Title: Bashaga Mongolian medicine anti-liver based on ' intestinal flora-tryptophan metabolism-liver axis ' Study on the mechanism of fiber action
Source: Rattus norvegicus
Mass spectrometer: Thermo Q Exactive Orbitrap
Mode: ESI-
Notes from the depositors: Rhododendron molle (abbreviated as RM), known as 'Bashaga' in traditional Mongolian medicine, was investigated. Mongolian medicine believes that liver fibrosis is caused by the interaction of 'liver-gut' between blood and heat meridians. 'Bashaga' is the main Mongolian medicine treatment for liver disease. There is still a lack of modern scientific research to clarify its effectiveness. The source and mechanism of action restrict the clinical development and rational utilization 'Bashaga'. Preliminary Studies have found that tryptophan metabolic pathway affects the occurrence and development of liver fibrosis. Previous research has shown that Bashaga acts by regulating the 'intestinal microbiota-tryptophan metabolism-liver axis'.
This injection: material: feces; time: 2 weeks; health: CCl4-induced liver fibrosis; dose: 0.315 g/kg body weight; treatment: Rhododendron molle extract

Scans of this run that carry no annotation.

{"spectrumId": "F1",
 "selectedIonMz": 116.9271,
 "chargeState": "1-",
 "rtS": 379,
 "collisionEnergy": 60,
 "data": [[99.9243, 999], [116.9272, 123], [100.9244, 85]]}

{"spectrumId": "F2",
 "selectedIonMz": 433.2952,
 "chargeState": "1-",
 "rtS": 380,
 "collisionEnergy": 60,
 "data": [[92.3443, 999], [69.0328, 363], [92.3392, 307], [108.4082, 292], [293.2820, 279], [114.8344, 250], [185.3307, 247], [114.8240, 240], [125.5842, 235], [53.1856, 231], [59.8320, 228], [125.5949, 226], [89.2837, 223], [66.9583, 199]]}

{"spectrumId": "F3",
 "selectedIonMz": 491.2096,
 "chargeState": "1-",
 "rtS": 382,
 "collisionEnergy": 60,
 "data": [[92.3435, 999], [384.7092, 333], [59.6822, 299], [132.6852, 288], [171.1206, 284], [158.6243, 270], [104.9532, 243], [52.6031, 232]]}

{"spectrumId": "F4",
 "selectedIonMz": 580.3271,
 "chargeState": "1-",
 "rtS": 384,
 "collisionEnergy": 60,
 "data": [[116.0490, 999], [144.0442, 474], [61.9867, 120], [520.9640, 103], [162.0558, 96], [146.0597, 91], [175.9462, 77], [214.2013, 76]]}

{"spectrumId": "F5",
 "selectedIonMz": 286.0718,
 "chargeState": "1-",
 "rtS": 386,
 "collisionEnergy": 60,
 "data": [[107.0362, 999], [93.0332, 137]]}

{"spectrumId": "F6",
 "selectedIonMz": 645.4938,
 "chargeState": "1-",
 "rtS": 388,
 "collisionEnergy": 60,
 "data": [[520.9688, 999], [233.8370, 812], [90.8931, 805], [116.8497, 760], [512.9116, 730]]}

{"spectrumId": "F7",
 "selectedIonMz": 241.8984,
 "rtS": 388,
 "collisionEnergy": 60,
 "data": [[103.9188, 999], [61.9869, 178]]}

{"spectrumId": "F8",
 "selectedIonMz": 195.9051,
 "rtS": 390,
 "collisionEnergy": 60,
 "data": [[103.9188, 999], [61.9869, 206], [160.8410, 126]]}

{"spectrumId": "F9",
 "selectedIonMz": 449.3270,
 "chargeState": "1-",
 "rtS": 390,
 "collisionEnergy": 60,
 "data": [[92.3440, 999], [205.6611, 224], [130.7869, 198], [111.5918, 190], [69.6283, 186], [77.6096, 181], [78.7450, 157]]}

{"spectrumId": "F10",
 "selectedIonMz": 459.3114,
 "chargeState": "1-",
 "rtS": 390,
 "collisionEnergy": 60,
 "data": [[328.2900, 999], [184.2299, 939], [437.2507, 887], [310.6760, 880], [88.9966, 851], [258.3125, 844], [85.1180, 816], [183.1254, 816], [404.9136, 777]]}

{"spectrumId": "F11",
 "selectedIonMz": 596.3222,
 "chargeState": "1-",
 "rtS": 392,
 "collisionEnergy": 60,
 "data": [[160.0392, 999], [132.0442, 542], [162.0545, 216], [118.0287, 201], [144.0447, 182], [61.9868, 144], [147.0312, 135], [131.0365, 127], [562.2921, 124]]}

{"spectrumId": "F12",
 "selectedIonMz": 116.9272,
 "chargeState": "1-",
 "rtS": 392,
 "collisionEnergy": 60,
 "data": [[99.9243, 999], [116.9271, 123], [100.9244, 92]]}

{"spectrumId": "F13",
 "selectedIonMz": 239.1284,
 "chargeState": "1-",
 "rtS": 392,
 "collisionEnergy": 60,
 "data": [[101.9234, 999], [139.0391, 466], [95.0487, 260], [61.9868, 244], [110.0727, 62]]}

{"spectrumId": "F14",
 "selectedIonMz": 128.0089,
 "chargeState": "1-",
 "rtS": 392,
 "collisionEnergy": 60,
 "data": [[127.9896, 999], [127.2296, 888]]}

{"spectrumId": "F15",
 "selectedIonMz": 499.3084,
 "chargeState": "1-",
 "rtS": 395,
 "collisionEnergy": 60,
 "data": [[96.9586, 999], [79.9557, 431], [95.9508, 135], [102.0066, 62]]}

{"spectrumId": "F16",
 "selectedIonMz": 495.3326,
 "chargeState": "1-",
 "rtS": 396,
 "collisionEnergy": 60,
 "data": [[61.9867, 999], [78.9575, 635], [96.9585, 333], [492.7416, 182], [210.8256, 170], [80.9636, 161], [155.0060, 154], [111.0986, 152]]}

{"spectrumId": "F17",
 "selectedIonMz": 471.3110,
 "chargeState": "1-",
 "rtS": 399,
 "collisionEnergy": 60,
 "data": [[92.3428, 999], [82.1681, 235], [373.4486, 223], [292.4138, 222], [84.5248, 211], [135.1856, 210], [85.4633, 206], [57.0441, 180], [51.2961, 153]]}

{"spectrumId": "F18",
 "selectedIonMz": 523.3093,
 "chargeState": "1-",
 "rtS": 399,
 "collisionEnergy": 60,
 "data": [[79.9559, 999], [95.9507, 138], [96.9584, 119]]}

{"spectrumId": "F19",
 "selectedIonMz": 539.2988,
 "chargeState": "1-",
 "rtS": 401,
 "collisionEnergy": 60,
 "data": [[96.9584, 999], [61.9869, 210], [410.8741, 173], [79.0482, 161], [69.0328, 146], [50.9684, 124]]}

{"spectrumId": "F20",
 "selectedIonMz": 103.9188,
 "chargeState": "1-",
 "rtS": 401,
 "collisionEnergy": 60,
 "data": [[103.9188, 999], [87.9240, 928], [59.0266, 192], [53.8380, 178]]}

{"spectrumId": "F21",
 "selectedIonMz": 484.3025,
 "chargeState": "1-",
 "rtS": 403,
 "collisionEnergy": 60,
 "data": [[61.9869, 999]]}

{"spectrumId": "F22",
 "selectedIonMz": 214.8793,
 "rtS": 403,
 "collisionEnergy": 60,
 "data": [[122.8928, 999], [61.9869, 601], [144.0077, 116]]}

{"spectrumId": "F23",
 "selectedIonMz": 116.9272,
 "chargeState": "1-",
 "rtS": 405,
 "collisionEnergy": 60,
 "data": [[99.9243, 999], [116.9271, 151], [100.9245, 108]]}

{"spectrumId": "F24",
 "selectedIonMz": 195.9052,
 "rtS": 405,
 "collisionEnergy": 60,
 "data": [[103.9188, 999], [61.9869, 210], [160.8410, 196]]}

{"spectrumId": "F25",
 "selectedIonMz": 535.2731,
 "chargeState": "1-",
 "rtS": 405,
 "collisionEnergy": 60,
 "data": [[79.9558, 999], [96.9584, 645], [95.9508, 369], [61.9868, 319], [83.0488, 124], [376.9522, 91], [535.2651, 90], [240.2294, 80], [468.6716, 80], [64.8892, 79], [174.9103, 76], [119.0872, 70], [63.9277, 61]]}

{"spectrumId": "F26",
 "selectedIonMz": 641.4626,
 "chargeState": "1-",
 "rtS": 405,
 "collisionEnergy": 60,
 "data": [[598.7737, 999], [61.9868, 995], [317.2915, 837], [165.1773, 799], [435.1198, 719], [71.9731, 681]]}

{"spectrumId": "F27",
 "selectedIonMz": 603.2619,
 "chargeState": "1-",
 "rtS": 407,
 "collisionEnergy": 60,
 "data": [[61.9867, 999], [520.9763, 299], [125.9650, 238], [278.3358, 231]]}

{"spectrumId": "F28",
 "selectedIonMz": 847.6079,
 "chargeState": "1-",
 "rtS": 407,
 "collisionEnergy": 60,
 "data": [[92.3410, 999], [348.8931, 359], [250.2801, 350], [150.4472, 328], [157.5216, 317], [92.3460, 316], [89.3043, 291], [69.4848, 282], [72.4229, 255]]}

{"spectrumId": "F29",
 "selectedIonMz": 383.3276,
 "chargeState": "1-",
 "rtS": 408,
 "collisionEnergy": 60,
 "data": [[251.2892, 999], [381.2701, 947], [79.9095, 866], [108.1016, 809]]}

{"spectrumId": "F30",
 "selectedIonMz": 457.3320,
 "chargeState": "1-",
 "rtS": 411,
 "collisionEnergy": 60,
 "data": [[457.3312, 999], [324.2425, 347], [83.0484, 298], [272.9160, 284], [280.3171, 284], [60.0661, 249], [70.0173, 202]]}

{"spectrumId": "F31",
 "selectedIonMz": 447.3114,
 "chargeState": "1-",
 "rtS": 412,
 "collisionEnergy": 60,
 "data": [[92.3437, 999], [158.9483, 224], [364.5883, 200], [147.6364, 192], [72.2139, 183], [115.4496, 182], [92.3384, 181], [123.7435, 181], [241.2500, 168], [137.1638, 166], [54.7281, 156], [51.2718, 142]]}

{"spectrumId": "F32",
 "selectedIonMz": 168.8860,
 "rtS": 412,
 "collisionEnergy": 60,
 "data": [[61.9869, 999], [122.8928, 913]]}

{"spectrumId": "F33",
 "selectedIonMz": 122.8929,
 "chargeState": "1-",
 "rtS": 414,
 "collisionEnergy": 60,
 "data": [[92.3432, 999], [72.4254, 800], [69.0823, 784], [56.1793, 708], [70.1074, 677]]}

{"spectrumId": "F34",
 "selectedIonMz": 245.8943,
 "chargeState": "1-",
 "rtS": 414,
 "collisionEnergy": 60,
 "data": [[61.9869, 999], [92.3413, 69]]}

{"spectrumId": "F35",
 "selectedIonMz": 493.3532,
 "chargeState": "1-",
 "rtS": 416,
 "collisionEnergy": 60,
 "data": [[400.9760, 999], [212.0186, 956], [188.8705, 912], [265.0033, 862], [248.2392, 785], [63.0210, 724], [58.9788, 677]]}

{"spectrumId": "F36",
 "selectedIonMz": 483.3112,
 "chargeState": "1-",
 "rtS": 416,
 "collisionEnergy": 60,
 "data": [[79.9557, 999], [440.1582, 974], [207.0796, 893], [178.9590, 831], [151.0111, 812], [73.0278, 787], [241.2323, 724], [86.9887, 712]]}

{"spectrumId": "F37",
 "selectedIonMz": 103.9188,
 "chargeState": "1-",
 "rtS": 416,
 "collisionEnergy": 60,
 "data": [[103.9190, 999], [87.9232, 564], [85.1085, 448], [64.0492, 440]]}

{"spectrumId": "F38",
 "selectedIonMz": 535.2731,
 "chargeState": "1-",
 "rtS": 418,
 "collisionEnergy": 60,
 "data": [[79.9558, 999], [96.9584, 417], [95.9508, 365], [83.0486, 204], [163.0060, 62], [505.2254, 52], [275.3454, 44], [61.0731, 43], [159.9446, 42]]}

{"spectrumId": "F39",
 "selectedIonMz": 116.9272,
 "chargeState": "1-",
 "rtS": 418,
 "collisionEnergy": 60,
 "data": [[99.9244, 999], [116.9272, 147], [100.9245, 104]]}

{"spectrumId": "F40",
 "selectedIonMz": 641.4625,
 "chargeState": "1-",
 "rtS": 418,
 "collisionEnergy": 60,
 "data": [[525.2230, 999], [113.9890, 917], [499.7426, 881], [82.0843, 747]]}

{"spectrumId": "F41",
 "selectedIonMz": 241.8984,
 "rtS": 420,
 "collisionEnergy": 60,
 "data": [[103.9187, 999], [61.9869, 210]]}

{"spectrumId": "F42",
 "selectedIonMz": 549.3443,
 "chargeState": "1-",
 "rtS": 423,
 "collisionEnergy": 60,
 "data": [[61.9872, 999], [234.8340, 889], [64.9794, 846], [59.0123, 844], [112.9258, 787], [111.9579, 782], [78.9575, 738]]}

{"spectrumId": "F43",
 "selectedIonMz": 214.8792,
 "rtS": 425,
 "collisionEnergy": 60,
 "data": [[122.8928, 999], [61.9869, 553], [144.0077, 92]]}

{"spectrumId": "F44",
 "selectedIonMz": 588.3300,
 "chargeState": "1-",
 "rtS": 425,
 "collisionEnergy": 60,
 "data": [[78.9575, 999], [61.9868, 270], [570.2172, 209], [270.8887, 171], [53.9344, 142]]}

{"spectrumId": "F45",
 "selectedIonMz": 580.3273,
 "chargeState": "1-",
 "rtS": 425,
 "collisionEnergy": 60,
 "data": [[116.0490, 999], [144.0442, 566], [61.9867, 260], [131.0363, 207], [146.0600, 164], [128.0494, 64], [163.8279, 46], [273.1532, 44], [163.8141, 42], [143.1713, 42], [62.0604, 40], [426.4044, 40]]}

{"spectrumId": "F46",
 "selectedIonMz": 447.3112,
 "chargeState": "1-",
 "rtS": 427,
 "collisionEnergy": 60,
 "data": [[394.3022, 999], [444.7427, 925], [224.9641, 837], [356.3465, 827], [180.0555, 811], [66.9276, 663]]}

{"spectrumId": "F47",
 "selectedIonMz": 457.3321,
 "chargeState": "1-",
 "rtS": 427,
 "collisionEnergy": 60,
 "data": [[92.3436, 999], [276.2843, 514], [229.7101, 496], [110.3246, 481], [163.7114, 475], [159.4573, 436], [246.6732, 429], [97.5739, 424], [51.4949, 332]]}

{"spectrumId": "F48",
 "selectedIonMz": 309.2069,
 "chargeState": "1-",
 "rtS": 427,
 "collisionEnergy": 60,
 "data": [[142.9707, 999], [273.2475, 931], [106.9922, 798], [161.8688, 796]]}

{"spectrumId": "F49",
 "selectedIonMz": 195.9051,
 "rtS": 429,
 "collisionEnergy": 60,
 "data": [[103.9188, 999], [160.8413, 512], [61.9868, 283]]}

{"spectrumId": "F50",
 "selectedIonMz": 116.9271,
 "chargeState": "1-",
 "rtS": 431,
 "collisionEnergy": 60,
 "data": [[99.9243, 999], [116.9271, 143], [100.9243, 100]]}

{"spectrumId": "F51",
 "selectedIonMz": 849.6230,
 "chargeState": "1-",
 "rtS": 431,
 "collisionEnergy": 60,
 "data": [[457.3317, 999], [169.9136, 268], [174.9016, 248], [284.9061, 248], [387.1398, 227], [121.8906, 213], [66.0656, 192]]}

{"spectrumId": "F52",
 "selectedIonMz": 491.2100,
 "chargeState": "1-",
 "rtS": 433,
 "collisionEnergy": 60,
 "data": [[116.9271, 999], [99.9243, 836], [115.9191, 231], [100.9321, 85]]}

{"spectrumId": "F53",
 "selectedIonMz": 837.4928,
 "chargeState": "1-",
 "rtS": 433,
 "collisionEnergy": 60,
 "data": [[103.9188, 999], [87.9237, 782], [74.9524, 565], [445.2046, 348], [106.9421, 182], [123.9449, 173], [427.1973, 109], [806.2233, 105], [762.4813, 95], [104.9269, 93], [160.0385, 84], [236.0828, 82], [360.1103, 79], [216.8172, 75]]}

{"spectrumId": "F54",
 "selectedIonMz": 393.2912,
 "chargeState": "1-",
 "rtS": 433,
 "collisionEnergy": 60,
 "data": [[69.0332, 999], [393.2928, 854], [344.2677, 718], [346.2841, 494], [57.0330, 303], [328.2729, 197], [70.0360, 196], [345.2741, 151], [69.0365, 150], [117.9567, 126], [76.0364, 122], [75.0284, 116], [55.0129, 114]]}

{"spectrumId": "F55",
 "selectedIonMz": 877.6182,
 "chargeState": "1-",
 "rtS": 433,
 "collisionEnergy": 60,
 "data": [[485.3267, 999], [467.3154, 917], [439.3222, 778], [393.2816, 230], [695.4194, 208], [407.2969, 195], [296.2592, 187], [437.2708, 186], [121.0664, 169], [71.0334, 147]]}

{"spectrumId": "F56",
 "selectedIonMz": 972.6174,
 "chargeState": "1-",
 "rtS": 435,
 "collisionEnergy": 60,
 "data": [[116.0492, 999], [144.0442, 649], [146.0599, 245], [131.0363, 164]]}

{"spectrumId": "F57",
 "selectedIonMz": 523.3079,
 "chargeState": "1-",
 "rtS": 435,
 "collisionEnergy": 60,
 "data": [[96.9586, 999], [79.9557, 590], [78.9576, 315], [95.9506, 74], [80.9634, 65], [61.9868, 49], [134.1231, 41]]}

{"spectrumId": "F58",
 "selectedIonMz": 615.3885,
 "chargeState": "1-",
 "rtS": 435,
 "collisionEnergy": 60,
 "data": [[61.9868, 999], [57.0329, 898], [445.0627, 697], [300.1148, 624], [337.7363, 618], [78.9005, 561]]}

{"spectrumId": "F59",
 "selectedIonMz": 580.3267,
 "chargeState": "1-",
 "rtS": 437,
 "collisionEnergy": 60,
 "data": [[116.0492, 999], [144.0443, 788], [146.0600, 234], [131.0363, 194], [61.9868, 73]]}

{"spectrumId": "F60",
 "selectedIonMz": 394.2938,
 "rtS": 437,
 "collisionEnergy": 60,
 "data": [[69.0331, 999], [347.2866, 765], [345.2718, 476], [57.0329, 397], [70.0364, 251], [185.9999, 204], [79.9559, 204], [287.8013, 190], [273.0277, 184], [147.1817, 179]]}

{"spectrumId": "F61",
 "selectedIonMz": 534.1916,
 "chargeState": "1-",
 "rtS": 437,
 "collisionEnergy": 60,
 "data": [[61.9868, 999], [79.9558, 341], [447.2843, 292], [449.1359, 278], [96.9581, 277], [93.9934, 271]]}

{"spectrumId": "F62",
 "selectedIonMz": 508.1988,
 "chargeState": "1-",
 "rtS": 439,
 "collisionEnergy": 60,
 "data": [[61.9868, 999], [353.9226, 924], [506.2274, 897], [263.1356, 841]]}

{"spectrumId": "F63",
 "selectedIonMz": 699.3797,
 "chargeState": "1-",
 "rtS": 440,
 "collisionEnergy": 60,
 "data": [[61.9869, 999], [639.0529, 579], [545.5375, 555], [165.2066, 493], [270.8811, 488]]}

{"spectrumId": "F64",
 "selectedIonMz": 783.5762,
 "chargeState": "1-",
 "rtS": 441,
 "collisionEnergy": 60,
 "data": [[69.0327, 999], [361.7269, 993], [86.9027, 828], [113.0991, 788]]}

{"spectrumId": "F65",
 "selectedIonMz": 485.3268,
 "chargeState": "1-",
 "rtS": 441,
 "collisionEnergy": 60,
 "data": [[92.3419, 999], [239.4020, 269], [67.5201, 249], [108.5217, 237], [55.2325, 225], [70.2084, 221], [203.7975, 218], [53.5503, 206], [56.6641, 198], [56.4052, 195]]}

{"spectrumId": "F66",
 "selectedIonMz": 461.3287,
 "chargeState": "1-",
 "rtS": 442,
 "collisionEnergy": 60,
 "data": [[92.3436, 999], [223.4562, 189], [225.9774, 185], [96.8398, 163], [85.0145, 160], [101.0759, 157], [62.4404, 155], [62.8348, 153], [62.8314, 146]]}

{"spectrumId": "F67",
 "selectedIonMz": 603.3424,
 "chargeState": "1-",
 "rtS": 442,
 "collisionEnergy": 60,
 "data": [[61.9868, 999], [175.1988, 209], [148.0790, 206], [553.3425, 202], [395.9175, 193], [73.0393, 170], [64.9752, 160]]}

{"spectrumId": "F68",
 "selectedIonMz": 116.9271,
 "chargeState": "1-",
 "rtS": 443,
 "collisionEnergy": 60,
 "data": [[99.9243, 999], [116.9271, 150], [100.9245, 97]]}

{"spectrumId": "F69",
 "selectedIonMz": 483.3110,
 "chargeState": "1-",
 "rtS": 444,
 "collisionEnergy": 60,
 "data": [[92.3405, 999], [139.7998, 663], [88.5518, 660], [104.7857, 641], [351.3489, 640], [65.0623, 607], [78.5016, 604], [175.2440, 583], [206.6104, 557], [69.8521, 543], [83.4183, 527], [81.3095, 514], [57.1748, 501], [77.8488, 486]]}

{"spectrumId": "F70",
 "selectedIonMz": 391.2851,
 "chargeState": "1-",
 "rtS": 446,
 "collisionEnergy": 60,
 "data": [[69.0330, 999], [391.2841, 966], [346.2749, 240], [249.7774, 208], [101.0019, 203], [173.9536, 196]]}

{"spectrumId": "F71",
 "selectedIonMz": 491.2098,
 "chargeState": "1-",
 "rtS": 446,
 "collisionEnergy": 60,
 "data": [[103.9188, 999], [378.4290, 634], [219.0788, 527], [284.7470, 494], [69.9813, 454]]}

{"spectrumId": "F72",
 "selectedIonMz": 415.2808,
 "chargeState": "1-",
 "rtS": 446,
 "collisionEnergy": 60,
 "data": [[87.0549, 999], [99.0549, 786], [72.0440, 365], [74.0231, 155], [83.0238, 115], [58.0283, 108], [309.3008, 106], [78.0454, 106], [186.2323, 101], [95.9475, 95], [73.9332, 86]]}

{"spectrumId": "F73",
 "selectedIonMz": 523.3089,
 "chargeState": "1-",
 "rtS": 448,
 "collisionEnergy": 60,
 "data": [[96.9585, 999], [79.9558, 275], [520.9850, 71], [320.1105, 49], [179.9437, 45], [72.0375, 42]]}

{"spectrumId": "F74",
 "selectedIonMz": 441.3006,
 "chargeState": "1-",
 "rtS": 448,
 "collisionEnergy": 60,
 "data": [[137.0597, 999], [67.0914, 531], [65.0098, 523], [66.9463, 472]]}

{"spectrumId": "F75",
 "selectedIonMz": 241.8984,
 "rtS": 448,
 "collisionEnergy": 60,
 "data": [[103.9188, 999], [61.9869, 234]]}

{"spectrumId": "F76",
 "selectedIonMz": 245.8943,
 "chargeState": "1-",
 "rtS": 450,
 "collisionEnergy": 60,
 "data": [[61.9869, 999], [92.3449, 72]]}

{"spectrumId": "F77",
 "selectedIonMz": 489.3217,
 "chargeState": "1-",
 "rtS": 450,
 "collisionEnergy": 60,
 "data": [[273.9242, 999], [170.1103, 828], [337.0003, 820], [225.0052, 789], [195.1625, 751]]}

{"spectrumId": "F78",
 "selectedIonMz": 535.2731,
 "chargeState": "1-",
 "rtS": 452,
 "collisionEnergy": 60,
 "data": [[96.9586, 999], [79.9559, 406], [61.9868, 160], [535.2706, 86], [80.9636, 67], [95.9504, 52], [85.0781, 48], [386.0285, 44]]}

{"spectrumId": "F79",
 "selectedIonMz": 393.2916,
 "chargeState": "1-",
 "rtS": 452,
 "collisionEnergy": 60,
 "data": [[92.3444, 999], [92.3398, 876], [100.2480, 726], [102.5672, 691], [87.3236, 641], [89.8761, 641], [50.7496, 579], [62.1763, 544], [51.6914, 525], [53.3809, 510]]}

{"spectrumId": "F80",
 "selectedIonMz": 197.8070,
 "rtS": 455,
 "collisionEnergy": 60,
 "data": [[162.8378, 999], [160.8412, 364], [61.9868, 181], [92.3418, 41]]}

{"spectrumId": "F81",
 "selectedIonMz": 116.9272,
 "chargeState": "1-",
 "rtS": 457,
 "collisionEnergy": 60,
 "data": [[99.9243, 999], [116.9271, 124], [100.9244, 109]]}

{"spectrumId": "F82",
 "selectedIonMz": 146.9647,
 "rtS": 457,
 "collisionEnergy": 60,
 "data": [[61.9869, 999], [87.9238, 42]]}

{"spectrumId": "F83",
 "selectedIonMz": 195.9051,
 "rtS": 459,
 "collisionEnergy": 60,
 "data": [[103.9188, 999], [61.9869, 226], [160.8409, 193]]}

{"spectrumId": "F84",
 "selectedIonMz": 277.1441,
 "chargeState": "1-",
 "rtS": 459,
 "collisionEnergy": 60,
 "data": [[145.3915, 999], [142.9217, 964], [97.4153, 848], [51.0461, 730], [57.5310, 730]]}

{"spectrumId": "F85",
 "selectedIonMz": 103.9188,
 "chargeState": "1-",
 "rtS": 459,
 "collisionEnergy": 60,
 "data": [[103.9188, 999], [87.9242, 714], [85.0950, 514], [61.1191, 507]]}

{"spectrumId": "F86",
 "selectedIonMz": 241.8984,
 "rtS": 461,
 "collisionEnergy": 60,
 "data": [[103.9187, 999], [61.9869, 204]]}

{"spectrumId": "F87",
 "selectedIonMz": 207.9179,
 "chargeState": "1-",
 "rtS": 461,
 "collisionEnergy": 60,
 "data": [[61.9869, 999], [92.3438, 144], [150.5799, 134], [147.9959, 129], [114.9524, 120], [77.6018, 117], [67.1512, 113], [79.5450, 113], [53.4867, 106]]}

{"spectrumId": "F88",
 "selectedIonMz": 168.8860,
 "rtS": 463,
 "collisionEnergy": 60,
 "data": [[122.8928, 999], [61.9869, 922], [92.3425, 141]]}

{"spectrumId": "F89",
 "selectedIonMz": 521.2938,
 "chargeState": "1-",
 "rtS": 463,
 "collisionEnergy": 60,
 "data": [[79.9558, 999], [96.9586, 828], [78.9574, 145], [95.9505, 96], [110.0113, 90], [54.0417, 90]]}

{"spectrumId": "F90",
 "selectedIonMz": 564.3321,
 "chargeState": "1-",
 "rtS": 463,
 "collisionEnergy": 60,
 "data": [[235.2385, 999], [109.1371, 924], [180.9347, 876], [322.9518, 865], [256.7653, 791], [166.8440, 786], [93.0562, 780], [327.1144, 775], [180.1339, 763]]}

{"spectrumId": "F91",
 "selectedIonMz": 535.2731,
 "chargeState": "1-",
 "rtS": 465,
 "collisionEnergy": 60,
 "data": [[96.9586, 999], [80.9636, 555], [79.9558, 553], [61.9867, 181], [120.8999, 140], [218.2513, 133], [446.4214, 130], [107.9337, 127], [58.0392, 112]]}
